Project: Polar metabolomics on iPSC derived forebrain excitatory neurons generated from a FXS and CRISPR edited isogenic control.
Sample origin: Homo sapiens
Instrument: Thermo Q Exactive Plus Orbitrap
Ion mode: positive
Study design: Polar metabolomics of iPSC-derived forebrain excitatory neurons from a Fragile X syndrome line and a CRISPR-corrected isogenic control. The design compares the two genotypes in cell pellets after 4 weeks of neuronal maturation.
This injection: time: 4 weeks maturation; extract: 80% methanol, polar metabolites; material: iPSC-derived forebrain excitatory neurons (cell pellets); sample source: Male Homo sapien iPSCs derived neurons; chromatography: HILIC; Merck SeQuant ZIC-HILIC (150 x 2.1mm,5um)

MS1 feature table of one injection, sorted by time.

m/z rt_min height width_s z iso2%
192.032 9.73 2.8e4 9 - -
124.112 9.73 2.6e4 19 - -
238.180 9.73 2.4e4 9 - -
81.070 9.73 2.4e4 29 - -
200.201 9.73 2.3e4 20 - -
502.945 9.75 2.0e5 10 - -
379.936 9.75 1.3e5 20 - -
524.927 9.75 9.2e4 12 - -
147.092 9.75 5.9e4 25 - -
278.087 9.75 5.0e4 19 - -
276.155 9.75 3.7e4 10 - -
189.123 9.75 3.7e4 61 - -
283.165 9.75 2.8e4 20 - -
118.074 9.75 2.3e4 9 - -
185.092 9.75 2.3e4 13 - -
232.169 9.75 2.3e4 13 - -
332.109 9.77 8.3e4 17 - -
400.976 9.77 3.1e4 19 - -
290.145 9.77 3.0e4 12 - -
133.061 9.77 2.4e4 10 - -
459.902 9.80 4.1e5 14 1 -
335.073 9.80 1.1e5 13 - -
205.004 9.80 3.8e4 29 - -
519.870 9.80 3.7e4 14 - -
176.055 9.80 3.5e4 9 - -
202.108 9.80 3.5e4 113 - -
95.086 9.80 3.1e4 39 - -
228.196 9.80 2.7e4 6 - -
260.011 9.80 2.1e4 10 - -
98.985 9.82 3.8e5 14 - -
308.091 9.82 7.8e4 33 - -
126.055 9.82 7.7e4 57 - -
212.085 9.82 7.1e4 45 - -
503.866 9.82 4.3e4 27 - -
599.835 9.82 4.3e4 16 - -
218.125 9.82 2.9e4 9 - -
96.045 9.85 1.6e5 27 - -
134.045 9.85 1.1e5 19 - -
304.079 9.85 6.5e4 13 - -
118.083 9.85 6.3e4 6 - -
